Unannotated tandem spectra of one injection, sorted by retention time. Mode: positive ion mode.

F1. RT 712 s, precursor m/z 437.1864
# Abundant [above 20% of base peak]
216.9188, 286.3009, 249.0875, 360.3406, 411.4345, 132.9872, 434.2808, 434.7608, 211.2352, 375.2010, 320.8640, 334.1055, 184.8921, 279.1037, 335.2195, 374.2649, 242.2906, 352.9968, 435.2953, 186.0820, 231.0948, 200.9793

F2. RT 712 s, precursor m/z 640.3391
# Abundant [above 20% of base peak]
226.9508, 638.4232, 569.3196, 606.4147, 265.9564, 111.0424, 216.9657, 231.0736, 290.2135, 592.2783, 502.3259, 606.8939, 161.0495, 385.1693, 219.1344, 592.6349, 156.0779, 283.2214, 283.2516, 355.2513, 166.0170, 163.9975

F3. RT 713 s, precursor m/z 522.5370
# Abundant [above 20% of base peak]
520.5779, 519.4669, 270.3157, 520.3268, 133.0861, 519.3276, 455.3118, 520.4788, 520.2668, 387.1566, 467.6525, 486.8020, 519.3688, 254.2846, 297.6792, 388.8462, 398.7148, 456.3124, 461.2322, 454.1606, 367.4249, 520.3917

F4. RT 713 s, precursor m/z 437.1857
# Abundant [above 20% of base peak]
434.2831, 434.2057, 434.4007, 103.0388, 435.2747, 435.3759, 139.1480, 184.8925, 217.1303, 321.1570, 142.1690, 197.9750, 301.0018, 265.9703, 193.1245, 434.2472, 214.2689, 158.9579, 252.8782, 303.1948, 285.1543, 389.1720

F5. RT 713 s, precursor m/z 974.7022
# Abundant [above 20% of base peak]
226.9514, 362.9234, 430.9129, 770.8542, 158.9642, 838.8378, 294.9384, 971.5593
# Less abundant [5-20%]
702.8618, 253.0643, 265.9608, 95.1052, 227.9807, 839.3615, 839.8730, 498.8979, 228.9544, 876.3487, 118.9308, 499.2006, 708.9933, 858.3325

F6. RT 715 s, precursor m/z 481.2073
# Abundant [above 20% of base peak]
441.2979, 442.2998, 479.3129, 411.2259, 188.1023, 277.9388, 207.8654, 107.9710, 377.1050, 450.2382, 158.9606, 142.0197, 226.9527, 147.0776, 141.1365, 245.1060, 438.7173, 350.1657, 478.3574, 144.0738, 464.5039, 228.1733

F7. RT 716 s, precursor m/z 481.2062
# Abundant [above 20% of base peak]
441.2954, 442.3126, 479.2666, 129.9847, 243.1133, 397.1160, 453.7123, 210.1125, 112.0539, 297.3402, 279.1968, 298.1712, 128.1512, 275.1263, 235.1278, 249.2017
# Less abundant [5-20%]
448.0878, 479.4590, 226.9493, 317.1511, 474.8598, 478.7838

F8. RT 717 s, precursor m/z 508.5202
# Abundant [above 20% of base peak]
256.2628, 226.9480, 441.2993, 438.2327, 506.5261, 437.2364, 448.8070, 265.9621, 505.3234, 506.3909, 276.1463, 304.9855, 227.0530, 439.2377, 282.3149, 453.1685, 496.8332, 197.9721, 503.8218, 138.1263, 141.1268, 340.3734

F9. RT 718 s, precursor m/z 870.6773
# Abundant [above 20% of base peak]
226.9518, 362.9255, 430.9149, 566.8846
# Less abundant [5-20%]
158.9616, 341.2000, 219.1082, 384.2916, 394.9247, 434.8942, 530.8632, 264.9326, 318.9601, 343.2506, 393.9050, 732.8681, 803.5662, 799.4565, 165.1619, 431.9195, 326.8740, 381.1886

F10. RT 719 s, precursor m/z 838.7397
# Abundant [above 20% of base peak]
226.9505, 702.8594, 362.9221, 430.9107, 498.9004, 158.9681, 566.8892
# Less abundant [5-20%]
294.9394, 585.4434, 770.8444, 771.8770, 364.9270, 772.4771, 771.6559, 227.9508, 296.9485, 395.2218, 803.3190, 156.1330, 824.8499, 310.9892, 472.1436

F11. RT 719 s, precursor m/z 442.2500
# Abundant [above 20% of base peak]
442.2566, 439.3520, 262.1384, 439.2367, 439.5063, 275.1110, 440.4987, 217.1011, 406.2046, 215.0972, 357.1865, 440.3066, 237.0507, 315.1300, 440.2522

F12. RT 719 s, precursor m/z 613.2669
# Abundant [above 20% of base peak]
611.3628, 611.1827, 226.9508, 124.1035, 610.3930, 611.3293, 221.0933, 609.6596, 107.0733, 610.6390, 298.1122, 286.3050, 129.9890, 241.0506, 281.0467, 505.0337, 136.0039, 158.9656, 355.0645, 356.0690, 543.2949, 552.9907

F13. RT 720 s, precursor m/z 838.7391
# Abundant [above 20% of base peak]
226.9528, 362.9268, 158.9624, 566.8900, 430.9190, 702.8616
# Less abundant [5-20%]
771.4850, 291.1979, 634.8722, 251.1993, 226.9103, 770.8644, 294.9334, 583.4277, 586.4535, 567.9140, 498.9087, 286.1479, 657.4052, 121.1028, 281.0105, 131.1219

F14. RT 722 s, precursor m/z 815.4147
# Abundant [above 20% of base peak]
226.9520, 430.9195, 498.8924, 813.6370, 515.8909, 683.4236, 293.9900, 702.8578, 227.9511, 401.9568, 362.9571, 459.8922, 689.4615, 811.7463, 413.2546, 169.0986, 362.3470, 563.4598, 420.8830, 115.0779, 371.2655, 129.9856

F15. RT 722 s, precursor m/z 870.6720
# Abundant [above 20% of base peak]
226.9503, 566.8928, 498.9020, 362.9245, 702.8714, 158.9634
# Less abundant [5-20%]
294.9461, 634.8631, 494.5526, 868.7120, 430.9162, 674.7424, 439.3806, 458.3230, 592.4918, 242.9301, 808.4102, 505.2223, 738.1629, 282.2788, 401.9368, 651.2336

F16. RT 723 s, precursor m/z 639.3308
# Abundant [above 20% of base peak]
227.9566, 226.9460, 569.3101, 637.4914, 122.1012, 171.0674, 570.3053, 554.3924, 604.8458, 272.1669, 302.9845, 485.7899, 637.2968, 234.9053, 280.8734, 591.2904, 636.4495, 173.0945, 636.3501, 283.2731, 404.9954, 431.9129

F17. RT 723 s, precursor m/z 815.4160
# Abundant [above 20% of base peak]
226.9513, 813.5156, 447.9056, 813.5553, 515.8943, 270.9797, 338.9591, 508.9470, 352.9090, 134.9989, 578.8345, 362.9223, 129.9848, 430.9144, 745.4595, 813.6430, 346.2117, 379.9167, 526.8216, 675.8966, 677.8174, 464.8867

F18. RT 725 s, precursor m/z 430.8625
# Abundant [above 20% of base peak]
226.9512
# Less abundant [5-20%]
158.9635, 429.3250, 226.7581
# Low abundance [below 5%]
378.0201, 428.2994, 287.0956, 256.9656

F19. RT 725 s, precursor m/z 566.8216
# Abundant [above 20% of base peak]
226.9529, 362.9282, 158.9655, 430.9155, 294.9386
# Less abundant [5-20%]
363.9265, 564.6098, 431.9214, 265.9640, 563.7966, 137.1165, 533.3624, 254.3032, 204.1677, 158.0172, 158.9191, 227.9551, 403.1490, 364.9449, 157.0081, 547.3280, 90.9754

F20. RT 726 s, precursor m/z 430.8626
# Abundant [above 20% of base peak]
226.9523
# Less abundant [5-20%]
158.9652, 429.3214, 362.9247, 294.9471, 429.2833, 216.0634, 312.2992, 429.1926, 427.3122, 258.1382, 428.2877, 360.1747, 283.1476, 160.0301, 226.9863
# Low abundance [below 5%]
297.1295, 428.3413, 364.0412, 296.9854, 184.8888, 229.0930

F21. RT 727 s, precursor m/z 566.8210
# Abundant [above 20% of base peak]
362.9286, 226.9519, 430.9154, 158.9630, 294.9362, 431.9181
# Less abundant [5-20%]
265.9637, 254.2870, 564.6195, 363.9311, 564.3424, 284.2895, 521.5895, 530.5319, 563.4053, 563.8683, 498.9007, 221.0412, 221.1389, 479.5363, 156.9859, 282.0770

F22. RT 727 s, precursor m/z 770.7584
# Abundant [above 20% of base peak]
226.9528, 362.9270, 158.9652, 498.9002, 566.8938, 430.9132
# Less abundant [5-20%]
706.6469, 567.8948, 227.9576, 703.4598, 768.5384, 94.0667, 165.1636, 247.2125, 767.4505, 363.9349, 301.1946, 197.9762, 151.1125, 289.0212, 686.3766, 326.0718

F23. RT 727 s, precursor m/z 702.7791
# Abundant [above 20% of base peak]
226.9522, 430.9153, 158.9644, 362.9282
# Less abundant [5-20%]
634.8746, 498.9033, 566.8878, 699.3973, 431.9157, 682.4894, 700.3994, 401.9398, 567.8832, 227.9588, 265.9598, 700.5499, 228.9544, 506.9542, 699.6023, 224.9371, 495.9470, 129.9834

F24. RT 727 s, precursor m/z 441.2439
# Abundant [above 20% of base peak]
439.5050, 438.5089, 438.2398, 371.1598, 396.4228, 439.2478, 315.1556, 374.0420, 269.1010, 282.3144, 391.1923, 359.0350, 305.9692, 372.1662, 265.9631, 438.4333

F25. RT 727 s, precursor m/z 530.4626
# Abundant [above 20% of base peak]
226.9517, 528.5478, 455.3094
# Less abundant [5-20%]
158.9641, 362.9221, 430.4514, 527.2971, 269.2438, 232.1265, 396.3882, 327.9026, 210.1163, 294.9546, 519.3316, 130.0011, 265.9558, 329.2481, 328.9196, 445.1918, 105.0837, 217.1083, 357.1473

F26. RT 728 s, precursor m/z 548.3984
# Abundant [above 20% of base peak]
481.2615, 482.2788, 545.3526, 508.5395, 228.9568, 226.9493, 279.3122, 546.3996, 265.1613, 503.2948, 175.1249, 545.2295, 479.9534, 299.3111, 209.0421, 268.2995, 298.3396, 184.8937, 189.0981, 437.2286, 431.7861, 501.2647

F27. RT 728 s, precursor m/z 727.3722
# Abundant [above 20% of base peak]
226.9506, 252.8747, 119.0857, 592.8215, 685.4309, 681.4728, 686.4432, 564.1692, 657.3502, 119.0423, 107.0843, 109.1036, 343.1314, 725.4661, 524.8210, 331.2046, 175.9555, 183.1201, 541.1063, 492.4505, 257.1025, 305.1995

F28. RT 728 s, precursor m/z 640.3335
# Abundant [above 20% of base peak]
569.3114, 570.3214, 129.9852, 362.9119, 265.9591, 430.9100, 469.9325, 226.9550, 637.3043, 245.1042, 122.0985, 431.9226, 637.4122, 637.7676, 258.0831, 185.1400, 266.9629, 391.1951, 576.8940, 298.9771, 637.6799, 136.1208

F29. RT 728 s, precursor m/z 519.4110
# Abundant [above 20% of base peak]
517.3705, 226.9519, 516.5075, 503.3272, 265.9591, 485.2896, 381.2962, 133.0847, 488.3212, 221.1471, 375.2081, 457.1329, 144.1391, 181.0818, 441.2978, 477.3019, 387.1671, 477.4019, 517.2211, 383.0430, 455.2669, 446.1160

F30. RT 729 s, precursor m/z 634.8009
# Abundant [above 20% of base peak]
226.9521, 430.9149, 362.9283, 158.9630
# Less abundant [5-20%]
498.9048, 569.3123, 570.3212, 431.9212, 363.9278, 122.0993, 324.3230, 553.2840, 627.0476, 311.2846, 495.5687, 631.3956, 461.2394, 294.9532, 160.9675, 133.0846, 197.9734, 392.8814

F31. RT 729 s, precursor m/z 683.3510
# Abundant [above 20% of base peak]
226.9503, 613.3401, 597.3210, 680.4364, 329.2480, 253.2717, 325.0187, 614.3414, 680.6376, 681.5642, 173.0794, 353.9313, 236.0481, 287.1524, 430.9163, 618.4462, 663.4461
# Less abundant [5-20%]
205.0441, 272.9792, 309.1932, 158.9665, 362.9056

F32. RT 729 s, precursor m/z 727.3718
# Abundant [above 20% of base peak]
685.4349, 158.9650, 226.9519, 252.8759, 430.9345, 686.4305, 657.3602, 352.9099, 135.0062, 694.4481, 515.8633, 725.4057, 725.5092, 135.1149, 317.9218, 661.3820, 371.3093, 181.9666, 722.4998, 489.4299, 622.8835, 404.8043

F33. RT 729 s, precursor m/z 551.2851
# Abundant [above 20% of base peak]
508.5463, 509.5488, 482.2600, 481.2572, 548.4642
# Less abundant [5-20%]
265.9662, 548.4120, 284.2910, 296.2887, 254.2893, 504.2587, 313.3186, 285.2917, 535.5698, 257.7538, 331.1770, 527.7736, 549.2143, 507.4724, 257.1088, 270.3159, 227.9641

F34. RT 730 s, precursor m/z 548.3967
# Abundant [above 20% of base peak]
481.2596, 508.5472, 464.5138, 130.1584, 465.2486, 226.9641, 546.5177, 171.0666, 243.2197, 184.8963, 282.3089, 326.1674, 158.9720, 303.1412, 300.3549, 485.0152, 425.2113, 287.1490, 292.3012, 297.1800, 507.2528, 156.0717

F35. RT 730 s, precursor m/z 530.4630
# Abundant [above 20% of base peak]
226.9507, 256.9605, 265.9612, 528.5491, 294.9435, 528.3227, 295.0631, 328.3057, 257.0924, 120.9868, 527.2817, 527.4147, 362.9251, 319.3422, 216.1033, 371.2129, 258.9529, 363.9218, 453.7853, 327.0772, 460.9353, 466.2184

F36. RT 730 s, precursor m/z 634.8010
# Abundant [above 20% of base peak]
430.9141, 362.9260, 158.9619, 226.9520
# Less abundant [5-20%]
498.9034, 294.9342, 569.3206, 261.2284, 299.3172, 292.9748, 327.1960, 352.8384, 356.1206, 325.0550, 570.3267, 90.9767, 295.1555, 320.8611, 566.8841, 363.9295, 123.0973, 630.5448

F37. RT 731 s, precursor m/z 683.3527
# Abundant [above 20% of base peak]
680.4736, 681.4022, 315.1808, 379.9095, 447.9139, 614.3363, 540.0225, 213.1179, 550.7349, 292.3109, 409.4012, 438.2479, 484.8523, 538.5714, 601.2783, 300.2993, 683.3578, 227.1412, 240.2335, 90.9901, 265.9586, 265.9878

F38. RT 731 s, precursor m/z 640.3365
# Abundant [above 20% of base peak]
569.3164, 637.5084, 226.9492, 265.9647, 638.4501, 638.6125, 283.2668, 283.2299, 407.2056, 287.1385, 48.9514, 469.9341, 311.2923, 497.2688, 543.5708, 606.8965, 638.6735, 432.9232, 487.1161, 379.9095, 571.3247, 638.4976

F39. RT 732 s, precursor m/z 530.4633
# Abundant [above 20% of base peak]
226.9503, 528.5391, 158.9633
# Less abundant [5-20%]
182.8907, 320.9513, 362.9312, 175.9628, 227.1319, 325.0680, 469.8300, 498.2423, 527.2895, 173.0814, 298.1852, 399.2368, 465.2429, 402.3277, 498.8866, 528.3026, 223.0237, 252.8784, 320.1318

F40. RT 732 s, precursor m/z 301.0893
# Abundant [above 20% of base peak]
171.0114, 177.1077, 299.1206, 252.8769

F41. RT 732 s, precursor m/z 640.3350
# Abundant [above 20% of base peak]
226.9515, 637.4988, 569.3115, 401.9272, 441.9295, 255.2352, 638.3882, 130.1596, 275.1495, 301.2135, 233.9850, 507.2961, 638.4999, 362.9311, 265.9517, 489.1996, 623.3685, 270.9797, 436.9568, 445.8624, 158.9618, 572.4078

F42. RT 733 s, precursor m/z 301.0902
# Abundant [above 20% of base peak]
299.1871, 231.0847, 133.0848, 301.0868, 252.8761, 299.2319, 299.2801, 160.1355, 298.3519, 232.9824

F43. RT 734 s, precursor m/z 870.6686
# Abundant [above 20% of base peak]
226.9505, 158.9623, 430.9124
# Less abundant [5-20%]
498.9050, 567.9004, 401.9388, 441.2913, 568.8944, 390.0547, 495.5665, 706.6371, 789.9951, 566.8916, 868.6113, 242.2866, 382.3113, 703.8519, 256.9622, 265.9637, 665.9813, 237.2177, 666.9318

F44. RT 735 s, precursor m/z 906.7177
# Abundant [above 20% of base peak]
226.9512, 904.5742, 634.8740, 770.8535
# Less abundant [5-20%]
702.8681, 461.0393, 498.8969, 566.8940, 265.9611, 362.9248, 430.9140, 227.9595, 768.8723, 702.9194, 160.9664, 296.9712, 903.0730, 158.9622, 402.9971, 253.0631, 493.4603, 519.3685

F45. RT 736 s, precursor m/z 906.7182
# Abundant [above 20% of base peak]
226.9517, 903.5663
# Less abundant [5-20%]
494.5625, 770.8517, 566.8956, 634.8860, 362.9250, 904.5719, 430.9126, 702.8701, 158.9603, 498.9059, 294.9478, 288.8777, 295.0016, 399.2214, 432.9328, 469.9446, 706.6449, 401.9778, 123.1061, 295.9423

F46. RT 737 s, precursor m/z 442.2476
# Abundant [above 20% of base peak]
439.2491, 271.1537, 375.2497, 199.0947, 301.1310, 307.0129, 440.5005, 249.0702, 306.1000, 129.9873, 169.0550, 398.9471, 440.2457, 307.9517, 320.8590, 371.1707, 85.8870, 258.1369, 309.0947, 268.3004, 261.1287, 400.9530

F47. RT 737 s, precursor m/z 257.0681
# Abundant [above 20% of base peak]
255.1919, 135.0798, 189.0920, 190.8997, 190.9684, 173.1023, 199.1478, 226.1431, 255.0634, 207.0975

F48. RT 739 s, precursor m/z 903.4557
# Abundant [above 20% of base peak]
226.9484, 770.8417, 634.8839, 362.9220, 498.8971
# Less abundant [5-20%]
430.9143, 886.5297, 635.8906, 885.5057, 158.9637, 294.9309, 425.0080, 772.4691, 401.9388, 360.8745, 432.9216, 64.0194, 271.1494, 65.0458, 227.9599, 719.3915, 702.8544

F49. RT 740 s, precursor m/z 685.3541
# Abundant [above 20% of base peak]
683.4318
# Less abundant [5-20%]
226.9509, 171.1463, 430.9150, 533.6479
# Low abundance [below 5%]
158.9632, 618.5050, 678.7016, 649.6237, 264.2724, 282.2717, 496.2571, 553.1262, 566.8916, 579.4696, 621.3996

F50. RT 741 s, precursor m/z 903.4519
# Abundant [above 20% of base peak]
226.9505, 430.9199, 634.8668, 498.9047, 702.8534
# Less abundant [5-20%]
362.9265, 158.9630, 245.0997, 265.9593, 703.9210, 770.8538, 771.8480, 294.9343, 129.9890, 228.9536, 685.4348, 283.2656, 133.0839, 530.2192, 561.8896, 610.2875, 635.8664

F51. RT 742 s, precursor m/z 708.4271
# Abundant [above 20% of base peak]
495.2648, 663.4510, 551.3271, 664.4527, 496.2664, 439.2037, 552.3293
# Less abundant [5-20%]
607.3890, 608.3972, 665.4561, 440.2018, 497.2668, 383.1388, 226.9505
# Low abundance [below 5%]
706.6345, 363.1733, 553.3325

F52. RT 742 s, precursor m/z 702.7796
# Abundant [above 20% of base peak]
226.9503, 430.9146, 362.9219, 158.9619, 495.2676, 566.8837, 551.3285, 663.4496, 498.9003
# Less abundant [5-20%]
431.9160, 401.9320, 363.9223, 607.3952, 634.8657, 68.9384, 699.5769, 129.9891, 566.9421, 700.5913, 379.9042, 90.9765, 215.1469

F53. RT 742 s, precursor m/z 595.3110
# Abundant [above 20% of base peak]
158.9675, 525.2797, 297.0344, 362.9236, 526.2864, 282.3131, 527.2935, 331.1846, 408.3334, 593.3284, 466.5176, 592.4402, 456.8454, 226.9511, 562.3713, 265.9604, 509.2916, 523.4548, 548.6014, 592.6511, 593.2569, 415.2876

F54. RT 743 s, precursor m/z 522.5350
# Abundant [above 20% of base peak]
485.7897, 226.9509, 520.5731, 519.3342, 519.3843, 341.1902, 411.0894, 270.3120, 238.2538, 254.2790, 315.9933, 519.4839, 163.8556, 439.2393, 443.3110, 507.3945, 259.1158, 405.7404, 519.5656, 377.1791, 503.3046, 271.3138

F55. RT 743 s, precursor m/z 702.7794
# Abundant [above 20% of base peak]
430.9117, 226.9515, 495.2646, 663.4540, 362.9256, 566.8893, 158.9626, 607.3909
# Less abundant [5-20%]
551.3205, 699.5851, 634.8760, 498.9033, 401.9299, 197.9756, 552.3136, 439.1976, 567.8972, 227.9483, 671.4335, 700.4449, 431.9148, 683.6064

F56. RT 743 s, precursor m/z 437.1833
# Abundant [above 20% of base peak]
371.1547, 435.2942, 430.7059, 291.0902, 304.9829, 434.2942, 265.9549, 189.1631, 429.6988, 414.2589, 300.9026, 351.0979, 375.2761, 339.1018, 417.2738, 320.8602, 435.2174

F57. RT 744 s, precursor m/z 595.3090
# Abundant [above 20% of base peak]
362.9192, 525.2886, 226.9492, 526.2889, 158.9618, 401.9412, 593.3666, 414.8302, 492.5452, 593.2968, 430.9180, 218.9264, 254.2836, 401.2592, 294.9487, 523.3237, 325.0592, 526.3464, 282.3119, 185.0798, 230.9326, 527.2908

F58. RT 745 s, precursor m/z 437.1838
# Abundant [above 20% of base peak]
226.9498, 139.1552, 184.2152, 368.4086, 398.1972, 303.1589, 435.2226, 371.1743, 367.2445, 389.9643, 111.1166, 233.0189, 170.1907, 434.7606, 195.0972, 373.1565, 323.0809, 397.2685, 184.8857, 243.9436, 165.0123, 435.2988

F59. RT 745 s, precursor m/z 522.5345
# Abundant [above 20% of base peak]
184.8863, 216.9179, 317.1313, 519.8309, 486.8099, 320.8795, 282.3204, 330.8680, 453.2355, 485.2874, 455.0889, 283.1805, 341.1843, 412.2136, 432.3159, 355.2020, 459.2674, 396.1626, 520.4709, 487.2711, 520.5731, 455.2290

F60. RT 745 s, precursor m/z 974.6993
# Abundant [above 20% of base peak]
226.9505, 315.1063, 702.8624, 362.9294
# Less abundant [5-20%]
430.9128, 309.1349, 838.8451, 770.8504, 158.9641, 317.1219, 227.9605, 316.1145, 566.8952, 320.8634, 685.4333, 311.2187, 703.8606, 498.9018, 315.1561, 311.2624, 315.2262, 405.8063

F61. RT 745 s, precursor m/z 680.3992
# Abundant [above 20% of base peak]
663.4559, 495.2666, 664.4558, 496.2712, 439.2042, 551.3310
# Less abundant [5-20%]
607.3884, 665.4620, 552.3337, 383.1413, 226.9496, 497.2730, 440.2098, 613.3327, 608.3946
# Low abundance [below 5%]
430.0884, 609.4067, 441.2063

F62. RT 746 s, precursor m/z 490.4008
# Abundant [above 20% of base peak]
487.3216, 319.1362, 488.3315, 242.2821, 218.9163, 270.3127, 487.4899, 358.7659, 488.4727, 217.1169, 199.1033, 381.1870, 231.1267, 482.0304, 289.9038, 426.2621, 173.0766, 487.2844, 275.2822, 311.1136, 365.2520, 179.1107

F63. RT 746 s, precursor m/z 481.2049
# Abundant [above 20% of base peak]
441.2955, 479.2203, 226.2514, 479.2528, 208.1447, 413.2277, 188.9912, 442.3036, 478.2845, 226.9492, 343.2122, 415.2772, 243.9405, 254.2828, 343.1532, 479.4999, 305.1470, 414.2802, 158.9588
# Less abundant [5-20%]
478.4729

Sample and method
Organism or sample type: Cyanobacteria
MS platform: maXis
Study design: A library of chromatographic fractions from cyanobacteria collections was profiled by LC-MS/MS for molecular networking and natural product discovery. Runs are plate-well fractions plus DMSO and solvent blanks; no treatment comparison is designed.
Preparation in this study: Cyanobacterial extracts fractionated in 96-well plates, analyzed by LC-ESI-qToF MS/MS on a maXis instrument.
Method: LC-ESI-qToF MS/MS, maXis
Dataset: Cyanobacteria
Repository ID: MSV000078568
